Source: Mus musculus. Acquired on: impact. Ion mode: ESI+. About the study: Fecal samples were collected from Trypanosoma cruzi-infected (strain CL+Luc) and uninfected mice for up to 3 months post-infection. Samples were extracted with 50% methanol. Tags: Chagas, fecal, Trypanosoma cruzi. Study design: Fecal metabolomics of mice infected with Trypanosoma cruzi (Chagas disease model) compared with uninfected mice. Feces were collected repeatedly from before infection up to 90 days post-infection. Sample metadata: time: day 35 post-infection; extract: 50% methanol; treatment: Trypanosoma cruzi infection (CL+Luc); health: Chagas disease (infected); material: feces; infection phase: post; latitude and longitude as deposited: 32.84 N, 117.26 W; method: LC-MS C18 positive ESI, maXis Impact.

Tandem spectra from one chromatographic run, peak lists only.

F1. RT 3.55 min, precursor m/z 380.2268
74.0650 5
86.1024 22
101.0769 10
110.0755 3
120.0865 11
136.0812 4
142.1275 21
143.1221 9
166.0905 5
169.1376 3
187.1485 100
188.1517 11
215.1424 3
256.0540 2
279.1750 2

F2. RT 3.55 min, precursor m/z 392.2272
84.0860 5
86.1023 18
88.0821 9
98.1019 62
110.0742 6
120.0851 26
130.0660 5
136.0796 11
142.1271 6
155.1236 18
166.0900 7
171.1543 25
199.1483 66
200.1516 10
227.1441 5
235.1200 11
319.1755 100
320.1772 12

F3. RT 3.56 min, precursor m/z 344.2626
70.0724 19
72.0860 9
84.0868 12
85.0366 9
86.1025 100
110.0765 21
119.0924 12
120.0854 14
130.0704 11
137.1019 24
144.1090 10
185.1694 39
187.1497 12
204.0687 19
213.1619 9
229.1594 40
230.1618 10
245.1870 12

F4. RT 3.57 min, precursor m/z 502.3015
72.0866 4
86.1020 3
130.0911 3
137.0643 19
179.0750 3
206.1214 5
235.1478 17
236.1322 100
237.1350 14
250.1473 8
253.1581 6
306.2214 17
307.2057 19
308.2082 4
324.2309 14
325.2334 3
485.2664 11
486.2726 4

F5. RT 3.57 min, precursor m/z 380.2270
70.0715 5
74.0671 6
84.0863 6
86.1026 38
101.0765 7
110.0757 24
120.0861 23
130.0912 7
136.0808 26
142.1268 15
143.1219 6
166.0904 13
177.0613 5
187.1483 100
188.1493 6
201.1291 6
215.1465 7
235.1221 10

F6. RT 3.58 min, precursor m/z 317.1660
86.1016 7
110.0773 5
120.0861 15
121.0907 6
130.0703 6
132.0866 4
136.0806 4
140.0751 4
157.1394 4
159.0966 7
162.0599 5
175.0857 5
202.1021 5
230.0974 4
245.1397 100
246.1425 7
274.0839 4
287.0485 6

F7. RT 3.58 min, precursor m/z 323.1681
84.0857 4
86.1019 7
107.0550 5
110.0763 7
120.0854 8
124.0808 30
125.0821 5
130.0891 5
136.0805 38
137.0641 5
137.0822 6
138.0908 5
147.1198 4
148.0770 4
152.0742 6
164.0757 100
165.0791 11
182.0849 21

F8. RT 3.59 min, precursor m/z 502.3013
72.0871 5
137.0644 20
179.0741 4
235.1481 16
236.1321 100
237.1352 15
250.1475 7
253.1591 6
306.2214 15
307.2065 19
308.2081 3
324.2314 14
325.2342 3
485.2676 10
486.2704 4

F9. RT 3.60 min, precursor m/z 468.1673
72.0866 6
107.0544 9
120.0863 6
137.0641 17
147.0480 7
149.0658 6
177.0577 6
205.1376 7
206.1217 100
235.1492 5
236.1317 46
250.1476 21
277.1946 9
294.2205 7
306.2191 5
307.2066 9
324.2324 14
455.2565 46

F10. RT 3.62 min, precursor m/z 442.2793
72.0870 5
107.0547 11
119.0542 6
147.0490 67
148.0522 6
203.1225 8
204.1068 29
205.1376 12
206.1219 100
207.1259 14
220.1366 9
223.1486 6
276.2104 7
277.1951 26
278.1970 5
294.2213 28
425.2477 9
440.2563 8

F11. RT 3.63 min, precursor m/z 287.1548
86.1022 4
92.0553 26
107.0551 4
107.0886 4
108.0499 45
109.0517 5
110.0720 9
120.0874 5
130.0722 4
132.0859 5
156.0171 34
157.1037 3
158.0642 4
170.1022 4
214.0974 3
215.1297 78
216.1337 5
287.1513 100

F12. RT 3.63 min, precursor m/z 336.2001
84.0880 12
86.1021 22
119.0778 13
120.0860 100
121.0880 12
124.0804 12
130.0674 11
132.0847 12
136.0770 12
143.1233 30
147.1175 16
158.0979 23
159.1010 16
164.0759 24
166.0919 11
176.1109 64
177.1104 25
274.1193 13

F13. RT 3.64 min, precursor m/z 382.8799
86.1028 32
91.0598 10
101.0776 12
110.0766 21
119.0552 12
120.0857 70
136.0808 30
142.1283 12
143.1242 9
158.1011 13
166.0890 9
173.1356 9
176.1110 16
177.1099 8
187.1486 100
188.1517 15
221.1321 33
235.1220 11

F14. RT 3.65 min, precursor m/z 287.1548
84.0874 3
92.0548 15
107.0536 6
107.0912 5
108.0500 22
110.0735 4
120.0849 6
130.0220 3
133.1048 4
135.0844 5
136.0815 3
156.0149 20
158.0659 4
159.0910 4
159.1188 3
213.1148 3
215.1296 100
216.1338 7

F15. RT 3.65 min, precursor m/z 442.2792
72.0877 7
107.0545 12
147.0487 49
148.0518 14
201.0596 15
204.1067 22
205.1103 10
205.1373 14
206.1215 100
207.1248 12
215.1431 7
220.1364 7
276.2118 10
277.1947 21
294.2207 19
323.0933 19
324.0975 8
425.2470 11

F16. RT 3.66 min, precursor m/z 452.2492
86.1021 10
100.0811 31
120.0852 7
126.0961 3
146.0861 100
147.0898 9
147.1164 2
156.0711 9
159.1198 2
166.0906 3
213.1638 6
239.1793 6
241.1588 6
259.1689 17
260.1717 3
269.1530 2
279.1736 3
287.1645 3

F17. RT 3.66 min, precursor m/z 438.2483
119.0543 8
147.0488 100
148.0527 10
173.1324 6
201.0597 12
203.1223 6
204.1061 64
205.1097 10
206.1214 15
221.1326 8
275.1792 19
292.2056 40
293.2088 9
294.2192 5
323.0952 17
363.2014 7
422.1620 5
435.2241 5

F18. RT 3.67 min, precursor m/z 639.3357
116.0754 33
120.0859 28
218.1061 25
236.1168 24
251.1421 18
263.1428 100
264.1461 19
265.1583 33
279.1372 27
293.1536 29
295.1688 59
313.1793 64
323.1631 44
331.1898 43
341.1736 32
359.1848 22
440.2212 22
470.2302 23

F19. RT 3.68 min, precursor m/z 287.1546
92.0572 2
108.0498 4
156.0152 3
157.0883 2
158.0650 2
215.1294 100
216.1322 8

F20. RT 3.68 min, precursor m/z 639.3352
116.0757 38
120.0859 28
218.1064 30
236.1169 34
263.1424 100
264.1465 19
265.1581 36
279.1377 32
293.1528 30
295.1688 51
313.1790 64
323.1630 43
331.1897 46
341.1738 39
349.2000 20
359.1849 22
440.2217 22
470.2307 23

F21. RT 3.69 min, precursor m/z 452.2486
72.0869 3
86.1022 11
100.0812 38
110.0751 3
120.0855 8
146.0860 100
147.0900 9
156.0708 8
169.1368 3
213.1629 6
239.1797 5
241.1582 6
259.1695 18
260.1722 4
347.1313 8
365.1400 9
377.1802 5
427.0823 4

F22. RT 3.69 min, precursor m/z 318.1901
86.1028 4
110.0773 4
120.0867 11
130.0699 17
130.0919 7
132.0852 39
136.0811 4
142.0707 6
144.0857 25
145.0865 5
149.0656 5
159.0960 100
160.1014 11
162.0592 6
170.0648 18
175.0777 4
228.0533 6
282.0311 4

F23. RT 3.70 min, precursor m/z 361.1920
107.0553 2
137.0643 3
147.1215 2
289.1656 100
290.1687 12

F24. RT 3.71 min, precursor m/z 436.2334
86.1021 13
120.0856 26
130.0911 16
145.0325 17
146.0391 11
147.0490 64
204.1061 35
263.0724 12
265.0896 23
290.0830 12
291.0685 59
292.2048 22
320.1323 11
348.1249 100
349.1307 30
363.2001 21
419.1991 49
420.2038 15

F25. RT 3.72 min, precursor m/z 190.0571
89.0440 5
116.0546 73
117.0578 6
144.0490 99
145.0521 9
162.0595 100
163.0634 7
190.0556 3

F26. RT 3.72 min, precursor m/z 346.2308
84.0881 10
85.0341 90
86.1015 21
111.1216 10
120.0855 18
121.1047 9
136.0817 8
139.1167 45
144.1076 16
149.1012 11
157.1288 11
159.1217 9
241.1461 100
242.1517 10
249.1065 9
287.1514 8
303.1146 11
344.2086 9

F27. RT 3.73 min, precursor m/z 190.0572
89.0445 8
116.0543 67
117.0567 4
144.0489 99
145.0525 6
162.0595 100
163.0628 5

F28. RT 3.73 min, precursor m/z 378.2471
72.0881 11
86.1018 100
110.0757 8
120.0856 85
132.1068 8
166.0900 16
172.1202 15
176.1116 14
185.1691 45
187.1493 13
217.1398 18
229.1568 9
233.1490 7
263.1444 7
265.1582 8
303.1468 16
304.1476 16
376.1678 17

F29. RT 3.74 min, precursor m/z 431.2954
72.0883 11
86.1025 45
110.0766 9
120.0836 17
123.0496 10
137.0647 27
159.1174 100
160.1199 9
173.1318 15
187.1111 17
216.1269 35
236.1303 29
245.1880 18
250.1479 23
253.1588 26
267.1723 19
273.1265 17
429.2467 30

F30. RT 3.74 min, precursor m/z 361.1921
81.0780 4
86.1021 24
95.0894 3
110.0750 5
120.0850 10
123.0850 4
130.0722 4
130.0926 3
131.0900 5
136.0801 6
137.0643 8
139.1161 4
147.1214 6
167.0840 4
211.0831 4
289.1659 100
290.1718 15
315.1841 4
